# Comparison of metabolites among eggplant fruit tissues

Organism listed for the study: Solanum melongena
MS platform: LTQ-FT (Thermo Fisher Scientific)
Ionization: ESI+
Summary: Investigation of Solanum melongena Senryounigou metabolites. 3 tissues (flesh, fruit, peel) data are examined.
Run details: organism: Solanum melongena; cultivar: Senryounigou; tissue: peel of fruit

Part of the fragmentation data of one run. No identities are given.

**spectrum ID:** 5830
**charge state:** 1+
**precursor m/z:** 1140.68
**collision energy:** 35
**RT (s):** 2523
peak_mz|Relative
1010.67|5
1011.72|3
1053.65|3
1081.65|100
1082.61|52
1083.66|22
1084.65|4
1121.59|35
1122.67|20
1123.68|8

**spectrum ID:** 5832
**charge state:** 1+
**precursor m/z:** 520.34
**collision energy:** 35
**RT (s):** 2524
peak_mz|Relative
184.16|39
502.40|100
503.50|24

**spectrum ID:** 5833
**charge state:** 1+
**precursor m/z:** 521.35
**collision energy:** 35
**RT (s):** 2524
peak_mz|Relative
184.14|35
502.41|100
503.43|29
504.50|4

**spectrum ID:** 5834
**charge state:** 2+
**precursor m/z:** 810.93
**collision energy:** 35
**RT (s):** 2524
peak_mz|Relative
666.12|28
680.11|100
681.15|16
722.44|19
736.36|85
737.15|96
788.13|25
1164.58|27
1165.65|17
1221.52|21

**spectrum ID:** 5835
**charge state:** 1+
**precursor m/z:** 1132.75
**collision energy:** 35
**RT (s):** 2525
peak_mz|Relative
665.39|2
1043.47|5
1101.48|100
1102.56|6

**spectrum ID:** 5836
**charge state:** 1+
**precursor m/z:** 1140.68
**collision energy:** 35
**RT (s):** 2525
peak_mz|Relative
1010.62|4
1011.59|2
1053.77|3
1081.63|100
1082.64|44
1083.67|18
1084.74|6
1121.65|33
1122.67|22
1123.79|6

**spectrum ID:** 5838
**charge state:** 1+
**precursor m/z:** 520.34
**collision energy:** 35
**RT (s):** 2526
peak_mz|Relative
184.11|43
502.43|100
503.40|25

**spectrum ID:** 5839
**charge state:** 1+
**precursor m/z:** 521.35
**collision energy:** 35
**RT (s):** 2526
peak_mz|Relative
184.05|37
185.14|2
502.42|100
503.41|22
504.36|4

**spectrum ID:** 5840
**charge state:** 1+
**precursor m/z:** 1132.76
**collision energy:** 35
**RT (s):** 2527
peak_mz|Relative
665.40|3
892.35|2
1043.51|3
1083.71|3
1101.38|100
1102.41|4

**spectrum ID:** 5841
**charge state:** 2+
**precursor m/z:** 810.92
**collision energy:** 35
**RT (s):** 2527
peak_mz|Relative
665.90|10
666.53|11
679.84|35
680.54|36
722.67|11
736.63|100
737.60|21
788.08|16
1164.55|17
1165.60|12

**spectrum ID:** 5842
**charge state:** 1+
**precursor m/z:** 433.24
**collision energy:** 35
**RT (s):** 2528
peak_mz|Relative
243.26|8
261.29|24
262.38|3
317.38|3
335.27|100
336.28|8
415.21|32
416.13|3

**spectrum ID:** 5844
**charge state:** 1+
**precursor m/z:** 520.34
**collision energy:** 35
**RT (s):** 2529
peak_mz|Relative
184.21|38
502.42|100
503.45|25

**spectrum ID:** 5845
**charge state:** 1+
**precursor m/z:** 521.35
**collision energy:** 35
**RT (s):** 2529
peak_mz|Relative
184.10|38
502.40|100
503.42|28
504.45|4

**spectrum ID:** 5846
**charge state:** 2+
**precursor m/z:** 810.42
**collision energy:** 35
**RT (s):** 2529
peak_mz|Relative
665.91|11
666.71|10
679.82|41
680.53|32
722.66|17
736.62|100
737.58|17
788.17|14
1164.61|19
1165.74|10

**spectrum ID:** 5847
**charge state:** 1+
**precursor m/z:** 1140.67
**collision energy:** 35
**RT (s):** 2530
peak_mz|Relative
1010.60|6
1011.70|3
1054.66|2
1081.66|100
1082.71|53
1083.65|22
1084.71|5
1121.67|31
1122.69|21
1123.63|9

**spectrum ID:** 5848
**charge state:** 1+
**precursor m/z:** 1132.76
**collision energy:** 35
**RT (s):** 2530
peak_mz|Relative
665.44|3
1043.45|5
1101.46|100
1102.60|4

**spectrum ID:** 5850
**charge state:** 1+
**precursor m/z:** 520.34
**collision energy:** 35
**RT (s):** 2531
peak_mz|Relative
184.14|41
185.29|2
502.44|100
503.43|27

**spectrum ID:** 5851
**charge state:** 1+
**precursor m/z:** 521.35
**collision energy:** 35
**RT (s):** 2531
peak_mz|Relative
184.17|46
502.36|100
503.36|26
504.54|4

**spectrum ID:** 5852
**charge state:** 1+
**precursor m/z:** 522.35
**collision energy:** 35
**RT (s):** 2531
peak_mz|Relative
184.13|40
185.14|2
502.45|100
503.41|28
504.42|4

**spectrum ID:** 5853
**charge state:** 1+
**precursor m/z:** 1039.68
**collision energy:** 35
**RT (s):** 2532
peak_mz|Relative
502.43|50
503.50|9
520.30|100
521.31|20
534.39|5
623.23|8
791.93|2
959.02|2

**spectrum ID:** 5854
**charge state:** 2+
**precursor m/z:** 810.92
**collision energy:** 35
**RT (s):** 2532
peak_mz|Relative
666.06|25
679.85|71
680.59|67
723.18|17
736.37|88
737.06|100
788.11|24
1164.56|34
1165.66|17
1221.63|21

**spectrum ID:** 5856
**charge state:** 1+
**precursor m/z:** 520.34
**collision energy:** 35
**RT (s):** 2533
peak_mz|Relative
184.18|38
185.09|2
502.36|100
503.36|25

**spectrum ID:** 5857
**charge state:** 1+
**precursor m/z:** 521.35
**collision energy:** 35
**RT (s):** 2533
peak_mz|Relative
184.13|37
185.10|2
502.42|100
503.41|28
504.44|4

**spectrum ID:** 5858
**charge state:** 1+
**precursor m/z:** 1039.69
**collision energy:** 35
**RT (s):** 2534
peak_mz|Relative
502.46|43
503.47|7
520.39|100
521.32|18
534.44|5
623.33|7

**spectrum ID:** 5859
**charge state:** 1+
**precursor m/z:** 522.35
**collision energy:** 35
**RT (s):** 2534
peak_mz|Relative
184.12|44
185.19|3
502.44|100
503.44|43
504.35|7

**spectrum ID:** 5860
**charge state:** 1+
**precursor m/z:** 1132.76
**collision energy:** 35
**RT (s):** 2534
peak_mz|Relative
1043.40|3
1083.45|3
1101.44|100
1102.57|6

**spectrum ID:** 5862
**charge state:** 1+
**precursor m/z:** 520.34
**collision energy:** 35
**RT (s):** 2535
peak_mz|Relative
184.19|39
185.21|3
502.41|100
503.47|25

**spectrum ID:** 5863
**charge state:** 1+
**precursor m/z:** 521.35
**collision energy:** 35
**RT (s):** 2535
peak_mz|Relative
184.20|36
502.40|100
503.40|28
504.48|4

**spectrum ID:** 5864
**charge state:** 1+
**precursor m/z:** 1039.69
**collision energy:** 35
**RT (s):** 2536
peak_mz|Relative
502.43|38
503.46|9
520.31|100
521.38|14
534.45|4
623.30|3

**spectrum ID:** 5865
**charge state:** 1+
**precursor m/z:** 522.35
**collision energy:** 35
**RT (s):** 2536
peak_mz|Relative
184.08|42
185.18|3
502.43|100
503.44|38
504.42|7

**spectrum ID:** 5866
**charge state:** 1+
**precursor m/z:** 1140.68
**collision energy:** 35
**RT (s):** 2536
peak_mz|Relative
1053.78|4
1081.00|6
1081.63|100
1082.66|62
1083.62|28
1084.72|6
1121.63|39
1122.67|26
1123.69|9
1124.72|3

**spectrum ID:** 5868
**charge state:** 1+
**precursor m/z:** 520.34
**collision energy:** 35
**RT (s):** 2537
peak_mz|Relative
184.14|40
502.43|100
503.50|26

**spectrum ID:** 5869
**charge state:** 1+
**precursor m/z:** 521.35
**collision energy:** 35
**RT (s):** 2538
peak_mz|Relative
184.10|38
185.19|2
502.42|100
503.42|27
504.43|5

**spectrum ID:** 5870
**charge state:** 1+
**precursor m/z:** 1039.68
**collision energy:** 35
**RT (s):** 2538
peak_mz|Relative
443.44|4
502.40|44
503.42|14
520.39|100
521.43|22
534.47|7
623.32|6
624.42|4

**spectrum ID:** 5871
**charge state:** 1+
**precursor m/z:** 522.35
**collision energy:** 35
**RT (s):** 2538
peak_mz|Relative
184.23|42
185.11|3
502.42|100
503.36|43
504.36|7

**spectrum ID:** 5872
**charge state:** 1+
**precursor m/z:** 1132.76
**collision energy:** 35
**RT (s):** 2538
peak_mz|Relative
665.37|2
892.23|3
1043.66|4
1101.43|100
1102.58|3

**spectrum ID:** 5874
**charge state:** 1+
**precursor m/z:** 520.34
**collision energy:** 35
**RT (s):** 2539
peak_mz|Relative
184.17|44
502.40|100
503.53|24

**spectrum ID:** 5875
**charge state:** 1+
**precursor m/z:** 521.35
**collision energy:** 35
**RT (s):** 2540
peak_mz|Relative
184.10|38
185.17|2
502.38|100
503.36|27
504.44|5

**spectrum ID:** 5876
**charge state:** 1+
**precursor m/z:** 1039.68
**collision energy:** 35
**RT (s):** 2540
peak_mz|Relative
502.47|41
503.53|7
520.34|100
521.32|17
534.54|7
623.36|5
624.37|2
980.42|3

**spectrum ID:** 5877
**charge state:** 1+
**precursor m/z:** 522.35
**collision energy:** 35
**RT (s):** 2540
peak_mz|Relative
184.11|36
185.16|2
502.36|100
503.38|30
504.46|5

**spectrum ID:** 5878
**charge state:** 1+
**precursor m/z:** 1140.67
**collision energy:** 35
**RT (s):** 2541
peak_mz|Relative
1010.62|3
1053.62|3
1081.60|100
1082.67|57
1083.67|18
1084.74|5
1111.66|4
1121.70|34
1122.68|21
1123.67|9

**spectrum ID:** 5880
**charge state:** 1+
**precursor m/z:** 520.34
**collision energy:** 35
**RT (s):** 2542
peak_mz|Relative
184.08|40
185.14|2
502.40|100
503.37|27

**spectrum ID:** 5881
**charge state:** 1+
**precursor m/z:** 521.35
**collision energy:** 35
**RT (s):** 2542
peak_mz|Relative
184.18|39
185.24|2
502.35|100
503.37|26
504.49|4

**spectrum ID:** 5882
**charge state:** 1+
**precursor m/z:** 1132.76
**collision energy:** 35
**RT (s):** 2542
peak_mz|Relative
665.35|4
1043.48|3
1083.68|4
1101.44|100
1102.48|8

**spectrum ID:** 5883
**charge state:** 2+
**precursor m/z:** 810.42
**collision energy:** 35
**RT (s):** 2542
peak_mz|Relative
666.06|19
680.07|58
680.96|15
722.59|14
736.69|100
737.54|17
787.86|10
788.65|8
1164.60|27
1165.60|13

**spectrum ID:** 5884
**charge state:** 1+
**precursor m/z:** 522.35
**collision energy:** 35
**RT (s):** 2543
peak_mz|Relative
184.10|47
185.13|4
502.43|100
503.41|43
504.38|7

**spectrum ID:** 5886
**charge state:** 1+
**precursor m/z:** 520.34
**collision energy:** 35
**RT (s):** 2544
peak_mz|Relative
184.12|38
502.37|100
503.48|23

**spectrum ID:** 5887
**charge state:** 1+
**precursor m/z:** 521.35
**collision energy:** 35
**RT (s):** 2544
peak_mz|Relative
184.09|38
185.06|2
502.35|100
503.37|27
504.44|5

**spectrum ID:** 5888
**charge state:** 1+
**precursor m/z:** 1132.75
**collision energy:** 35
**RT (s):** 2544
peak_mz|Relative
665.40|2
892.34|3
1101.42|100
1102.50|7

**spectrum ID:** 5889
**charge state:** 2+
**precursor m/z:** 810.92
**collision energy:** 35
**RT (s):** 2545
peak_mz|Relative
666.11|18
679.91|39
680.55|30
722.65|19
727.81|8
736.64|100
737.49|12
788.05|16
1164.57|15
1165.64|12

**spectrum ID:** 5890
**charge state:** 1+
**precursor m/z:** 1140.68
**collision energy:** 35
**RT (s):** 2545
peak_mz|Relative
1010.57|5
1054.67|3
1081.60|100
1082.62|57
1083.64|27
1084.74|5
1121.02|4
1121.66|34
1122.69|18
1123.71|14

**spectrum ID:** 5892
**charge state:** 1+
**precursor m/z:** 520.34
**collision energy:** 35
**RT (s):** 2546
peak_mz|Relative
184.11|44
502.40|100
503.36|29

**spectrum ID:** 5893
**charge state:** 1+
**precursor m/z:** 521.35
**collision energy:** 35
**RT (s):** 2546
peak_mz|Relative
184.16|34
185.05|2
502.38|100
503.38|25
504.49|6

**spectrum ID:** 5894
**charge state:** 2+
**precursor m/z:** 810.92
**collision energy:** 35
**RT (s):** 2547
peak_mz|Relative
666.12|31
679.88|75
680.55|59
723.10|19
736.35|100
737.13|90
788.14|27
789.11|17
1164.61|37
1165.59|24

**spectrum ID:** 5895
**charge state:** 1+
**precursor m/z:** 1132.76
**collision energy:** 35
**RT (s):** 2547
peak_mz|Relative
665.30|2
1043.42|4
1101.46|100

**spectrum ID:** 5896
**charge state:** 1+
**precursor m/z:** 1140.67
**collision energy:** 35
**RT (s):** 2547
peak_mz|Relative
1053.66|4
1081.62|100
1082.67|57
1083.64|21
1084.67|6
1111.61|4
1121.70|43
1122.67|23
1123.68|11
1124.70|3

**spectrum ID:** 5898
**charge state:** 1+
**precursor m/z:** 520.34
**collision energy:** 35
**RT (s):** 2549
peak_mz|Relative
184.06|40
502.38|100
503.38|25

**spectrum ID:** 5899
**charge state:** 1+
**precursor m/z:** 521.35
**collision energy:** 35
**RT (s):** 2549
peak_mz|Relative
184.10|37
185.19|2
502.38|100
503.42|27
504.44|4

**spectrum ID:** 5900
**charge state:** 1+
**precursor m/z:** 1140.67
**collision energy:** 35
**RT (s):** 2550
peak_mz|Relative
1010.64|3
1011.64|3
1053.57|3
1081.68|100
1082.69|65
1083.66|19
1084.64|5
1121.67|40
1122.69|21
1123.69|8

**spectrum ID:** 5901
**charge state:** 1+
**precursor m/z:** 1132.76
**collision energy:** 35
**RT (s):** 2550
peak_mz|Relative
665.39|3
1043.53|3
1083.56|3
1101.44|100
1102.69|8

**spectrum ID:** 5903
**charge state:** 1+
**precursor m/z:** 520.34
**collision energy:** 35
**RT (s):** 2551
peak_mz|Relative
184.20|42
502.37|100
503.45|26

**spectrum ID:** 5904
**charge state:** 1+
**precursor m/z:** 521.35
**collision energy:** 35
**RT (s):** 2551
peak_mz|Relative
184.09|38
502.45|100
503.44|29
504.49|2

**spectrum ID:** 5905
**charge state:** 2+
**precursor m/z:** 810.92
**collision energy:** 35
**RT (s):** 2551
peak_mz|Relative
666.17|19
680.08|70
681.12|11
722.38|12
723.02|12
736.64|100
737.56|26
788.14|17
1164.61|18
1165.61|13

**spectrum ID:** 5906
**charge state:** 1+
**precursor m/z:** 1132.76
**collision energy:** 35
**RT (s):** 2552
peak_mz|Relative
665.36|2
1043.28|2
1101.43|100
1102.48|3

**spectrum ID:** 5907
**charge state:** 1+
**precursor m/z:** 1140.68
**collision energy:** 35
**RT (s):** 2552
peak_mz|Relative
1010.59|5
1053.70|4
1081.62|100
1082.64|57
1083.60|23
1084.68|8
1121.62|32
1122.59|21
1123.66|8
1124.69|3

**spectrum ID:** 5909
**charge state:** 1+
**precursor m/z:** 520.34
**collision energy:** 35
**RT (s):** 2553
peak_mz|Relative
184.20|42
502.43|100
503.50|23

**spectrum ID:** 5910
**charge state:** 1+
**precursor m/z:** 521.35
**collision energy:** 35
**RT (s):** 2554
peak_mz|Relative
184.12|40
185.20|2
502.35|100
503.41|25
504.44|4

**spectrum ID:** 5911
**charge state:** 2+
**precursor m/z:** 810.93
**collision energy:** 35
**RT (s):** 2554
peak_mz|Relative
666.12|34
680.06|98
681.03|19
736.38|100
737.10|100
787.89|16
788.62|19
1164.63|31
1165.61|16
1221.60|14

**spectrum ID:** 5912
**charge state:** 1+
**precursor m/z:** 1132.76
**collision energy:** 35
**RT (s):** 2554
peak_mz|Relative
665.46|2
892.38|5
1043.42|5
1083.28|2
1101.46|100
1102.41|4

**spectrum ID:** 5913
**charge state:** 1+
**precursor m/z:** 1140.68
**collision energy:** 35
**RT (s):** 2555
peak_mz|Relative
1010.53|5
1053.54|4
1081.67|100
1082.68|61
1083.74|19
1084.68|9
1121.73|36
1122.73|24
1123.70|9
1124.67|3

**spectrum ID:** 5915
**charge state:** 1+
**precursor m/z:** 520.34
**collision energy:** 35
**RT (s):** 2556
peak_mz|Relative
184.06|43
185.15|2
502.38|100
503.38|26

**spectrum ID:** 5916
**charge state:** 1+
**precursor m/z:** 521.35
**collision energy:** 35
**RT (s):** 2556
peak_mz|Relative
184.17|41
502.39|100
503.51|27
504.51|4

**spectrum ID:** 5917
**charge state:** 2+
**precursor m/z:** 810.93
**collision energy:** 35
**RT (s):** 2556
peak_mz|Relative
666.13|30
680.13|100
681.15|22
722.36|16
736.38|92
737.09|98
788.09|24
1164.57|35
1165.59|16
1221.58|14

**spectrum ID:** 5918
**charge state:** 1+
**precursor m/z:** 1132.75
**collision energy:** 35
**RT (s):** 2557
peak_mz|Relative
1043.29|4
1083.54|2
1101.45|100
1102.59|5

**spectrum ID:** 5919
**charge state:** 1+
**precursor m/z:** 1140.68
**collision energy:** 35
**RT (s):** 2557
peak_mz|Relative
1010.63|3
1011.71|2
1053.59|2
1081.64|100
1082.68|53
1083.64|22
1084.68|6
1121.68|41
1122.63|20
1123.75|10

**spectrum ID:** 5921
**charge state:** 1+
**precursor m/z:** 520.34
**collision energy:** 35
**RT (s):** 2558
peak_mz|Relative
184.09|46
185.15|2
502.43|100
503.47|27

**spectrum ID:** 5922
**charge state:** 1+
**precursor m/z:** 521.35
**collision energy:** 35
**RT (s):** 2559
peak_mz|Relative
184.17|40
185.20|2
502.39|100
503.45|27
504.46|5

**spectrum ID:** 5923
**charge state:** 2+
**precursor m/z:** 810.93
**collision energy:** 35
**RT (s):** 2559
peak_mz|Relative
665.89|21
679.82|62
680.55|52
722.42|19
736.36|100
736.96|80
737.67|23
788.15|29
1164.55|38
1165.61|20

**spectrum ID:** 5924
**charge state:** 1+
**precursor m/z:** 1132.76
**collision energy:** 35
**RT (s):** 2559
peak_mz|Relative
665.40|3
1043.45|4
1083.50|2
1100.79|9
1101.42|100
1102.51|7

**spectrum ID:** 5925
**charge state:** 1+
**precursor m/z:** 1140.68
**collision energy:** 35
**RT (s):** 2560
peak_mz|Relative
1010.56|6
1011.55|3
1053.66|4
1081.64|100
1082.69|54
1083.68|19
1084.68|7
1121.62|37
1122.69|23
1123.68|10

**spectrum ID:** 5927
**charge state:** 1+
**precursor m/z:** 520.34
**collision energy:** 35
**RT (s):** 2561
peak_mz|Relative
184.10|39
502.40|100
503.49|25

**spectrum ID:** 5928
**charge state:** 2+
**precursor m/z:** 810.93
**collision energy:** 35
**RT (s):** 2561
peak_mz|Relative
666.14|29
680.14|89
681.14|18
722.65|25
736.44|100
737.11|70
788.22|25
1065.54|17
1164.55|29
1165.63|21

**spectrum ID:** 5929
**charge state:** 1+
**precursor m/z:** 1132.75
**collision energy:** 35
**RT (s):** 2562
peak_mz|Relative
1043.64|5
1101.43|100
1102.44|3

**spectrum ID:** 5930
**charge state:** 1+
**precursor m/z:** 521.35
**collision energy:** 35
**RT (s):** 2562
peak_mz|Relative
184.11|45
185.16|4
502.40|100
503.43|26
504.60|2

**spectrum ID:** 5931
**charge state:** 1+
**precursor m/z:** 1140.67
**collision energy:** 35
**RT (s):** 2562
peak_mz|Relative
1010.51|4
1053.59|3
1081.61|100
1082.63|55
1083.63|22
1084.67|5
1121.63|39
1122.68|26
1123.80|9
1124.74|4

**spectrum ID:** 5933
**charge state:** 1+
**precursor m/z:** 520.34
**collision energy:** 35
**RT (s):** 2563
peak_mz|Relative
184.10|44
502.38|100
503.42|21

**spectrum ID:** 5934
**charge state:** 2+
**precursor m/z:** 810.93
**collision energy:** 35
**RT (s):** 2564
peak_mz|Relative
665.87|10
666.59|11
680.05|57
680.97|16
722.61|18
736.64|100
737.66|17
788.18|16
1164.57|19
1165.53|11

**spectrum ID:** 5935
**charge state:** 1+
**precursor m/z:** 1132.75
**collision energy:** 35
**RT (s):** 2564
peak_mz|Relative
665.34|3
892.43|2
1043.11|3
1101.43|100
1102.49|4

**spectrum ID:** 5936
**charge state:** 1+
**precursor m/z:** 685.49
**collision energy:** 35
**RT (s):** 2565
peak_mz|Relative
299.49|3
313.25|4
317.38|10
529.59|4
545.44|4
571.35|4
573.36|100
574.69|6
667.58|4

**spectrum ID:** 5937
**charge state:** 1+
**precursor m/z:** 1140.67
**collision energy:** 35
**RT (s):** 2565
peak_mz|Relative
1010.51|6
1054.77|3
1081.63|100
1082.63|58
1083.62|22
1084.57|5
1121.62|38
1122.58|24
1123.58|8
1124.66|3

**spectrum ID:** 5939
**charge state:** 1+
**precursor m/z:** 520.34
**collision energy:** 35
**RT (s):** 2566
peak_mz|Relative
184.08|50
185.28|2
502.44|100
503.56|28

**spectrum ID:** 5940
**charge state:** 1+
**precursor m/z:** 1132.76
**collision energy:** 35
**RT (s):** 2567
peak_mz|Relative
665.47|2
892.24|2
1043.27|3
1101.44|100
1102.49|5

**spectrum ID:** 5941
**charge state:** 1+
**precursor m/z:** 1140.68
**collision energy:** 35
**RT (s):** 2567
peak_mz|Relative
1010.65|6
1053.74|4
1081.60|100
1082.65|49
1083.67|24
1084.65|7
1121.72|37
1122.74|24
1123.77|9
1124.83|3

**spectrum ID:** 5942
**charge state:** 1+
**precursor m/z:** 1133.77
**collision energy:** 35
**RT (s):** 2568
peak_mz|Relative
1044.58|2
1101.50|100
1102.57|52

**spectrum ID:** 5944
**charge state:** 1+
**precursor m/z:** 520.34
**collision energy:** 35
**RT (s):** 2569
peak_mz|Relative
184.12|51
185.17|2
502.40|100
503.42|24

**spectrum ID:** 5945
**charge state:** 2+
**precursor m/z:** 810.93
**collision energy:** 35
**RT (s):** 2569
peak_mz|Relative
666.16|18
679.83|31
680.45|26
722.59|14
736.61|100
737.56|19
788.23|16
1065.67|11
1164.60|20
1165.54|10

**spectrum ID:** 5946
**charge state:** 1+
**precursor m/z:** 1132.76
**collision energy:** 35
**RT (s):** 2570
peak_mz|Relative
665.35|3
1043.59|9
1101.50|100
1102.51|5

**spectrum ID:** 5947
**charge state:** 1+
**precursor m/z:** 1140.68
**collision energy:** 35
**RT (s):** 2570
peak_mz|Relative
1010.54|7
1053.78|4
1081.62|100
1082.61|55
1083.65|25
1084.71|4
1111.80|3
1121.59|41
1122.67|19
1123.75|9

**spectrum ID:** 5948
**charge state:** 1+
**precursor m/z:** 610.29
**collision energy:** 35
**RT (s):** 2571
peak_mz|Relative
195.19|14
365.28|12
368.18|10
397.21|100
398.29|23
436.32|12
448.31|91
449.29|23
577.33|23
578.27|9

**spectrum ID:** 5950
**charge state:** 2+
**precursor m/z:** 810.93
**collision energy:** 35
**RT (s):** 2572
peak_mz|Relative
666.10|19
680.11|66
681.11|10
722.65|14
736.60|100
737.61|16
788.05|14
1065.45|9
1164.55|18
1165.62|10

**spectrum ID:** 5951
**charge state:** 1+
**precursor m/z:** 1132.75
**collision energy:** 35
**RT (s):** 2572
peak_mz|Relative
665.40|4
1043.25|4
1083.71|2
1101.46|100
1102.45|7

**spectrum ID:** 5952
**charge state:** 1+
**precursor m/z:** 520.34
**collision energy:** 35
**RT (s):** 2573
peak_mz|Relative
184.19|57
185.16|3
502.39|100
503.48|26

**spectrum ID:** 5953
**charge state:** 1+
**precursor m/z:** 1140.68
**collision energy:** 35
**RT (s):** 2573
peak_mz|Relative
1010.59|5
1053.67|3
1081.66|100
1082.65|54
1083.58|23
1084.78|6
1121.62|33
1122.69|21
1123.73|7
1124.63|3

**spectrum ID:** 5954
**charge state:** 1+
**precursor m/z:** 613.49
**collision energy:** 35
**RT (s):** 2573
peak_mz|Relative
335.30|14
336.79|8
337.46|12
450.31|8
451.34|10
503.48|18
521.55|32
539.56|17
595.51|100
596.53|19

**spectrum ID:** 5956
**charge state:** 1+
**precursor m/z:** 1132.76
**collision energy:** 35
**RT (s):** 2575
peak_mz|Relative
665.42|2
1043.50|3
1083.61|2
1101.43|100
1102.67|4

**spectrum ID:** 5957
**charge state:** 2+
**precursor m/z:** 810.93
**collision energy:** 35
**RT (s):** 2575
peak_mz|Relative
666.06|14
680.11|68
681.07|11
722.67|16
736.65|100
737.45|14
788.09|15
793.41|10
1164.58|18
1165.60|12

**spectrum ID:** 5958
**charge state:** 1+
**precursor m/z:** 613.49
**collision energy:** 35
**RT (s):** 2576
peak_mz|Relative
333.43|12
337.25|11
451.53|11
489.63|12
503.49|17
521.51|46
522.60|16
539.54|18
595.46|100
596.47|24

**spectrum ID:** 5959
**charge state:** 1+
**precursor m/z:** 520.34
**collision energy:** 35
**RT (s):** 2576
peak_mz|Relative
184.11|64
185.21|3
502.39|100
503.40|26

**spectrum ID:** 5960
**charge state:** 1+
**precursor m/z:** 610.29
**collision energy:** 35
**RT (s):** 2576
peak_mz|Relative
195.09|16
365.28|11
368.20|12
397.30|100
398.40|25
436.26|14
448.30|100
449.29|23
577.32|23
578.35|9

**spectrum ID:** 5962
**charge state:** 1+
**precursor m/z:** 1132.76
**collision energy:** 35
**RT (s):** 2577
peak_mz|Relative
1043.44|3
1083.74|2
1101.44|100
1102.59|4

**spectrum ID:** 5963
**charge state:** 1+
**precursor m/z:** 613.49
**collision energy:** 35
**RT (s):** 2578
peak_mz|Relative
335.35|14
337.43|11
503.41|25
517.60|11
521.44|48
522.57|18
539.58|25
557.43|10
595.50|100
596.59|31

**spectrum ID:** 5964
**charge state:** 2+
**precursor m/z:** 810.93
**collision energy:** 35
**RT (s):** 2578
peak_mz|Relative
665.85|9
666.63|10
680.05|58
681.05|15
722.60|13
736.64|100
737.63|18
788.29|16
1164.53|17
1165.55|14

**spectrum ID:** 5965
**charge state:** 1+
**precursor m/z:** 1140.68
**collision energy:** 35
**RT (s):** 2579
peak_mz|Relative
1010.62|5
1053.68|4
1081.65|100
1082.63|65
1083.65|27
1084.71|6
1111.59|4
1121.67|38
1122.61|24
1123.60|9

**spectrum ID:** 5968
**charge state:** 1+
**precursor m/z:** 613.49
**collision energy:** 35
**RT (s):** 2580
peak_mz|Relative
337.52|14
365.33|14
503.33|19
521.45|53
522.49|18
529.46|12
539.49|21
540.57|16
595.53|100
596.55|42

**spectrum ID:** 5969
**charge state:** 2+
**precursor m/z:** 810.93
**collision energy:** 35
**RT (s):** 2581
peak_mz|Relative
666.14|20
679.85|37
680.56|36
722.63|17
736.58|100
737.50|20
788.26|20
1065.62|10
1164.58|20
1165.62|10

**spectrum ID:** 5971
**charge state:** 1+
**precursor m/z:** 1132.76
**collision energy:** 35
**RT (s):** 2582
peak_mz|Relative
665.29|4
1043.49|4
1101.47|100
1102.62|5

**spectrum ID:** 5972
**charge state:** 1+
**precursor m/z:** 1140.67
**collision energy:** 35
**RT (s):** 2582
peak_mz|Relative
1010.69|5
1053.67|2
1081.64|100
1082.64|52
1083.57|20
1084.62|4
1121.66|32
1122.70|17
1123.69|8
1124.68|4

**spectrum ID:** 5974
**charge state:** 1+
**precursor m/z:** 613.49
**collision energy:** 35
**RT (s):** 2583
peak_mz|Relative
335.43|10
337.44|11
341.44|12
503.56|17
521.47|41
522.55|21
539.69|17
543.60|10
595.45|100
596.49|27
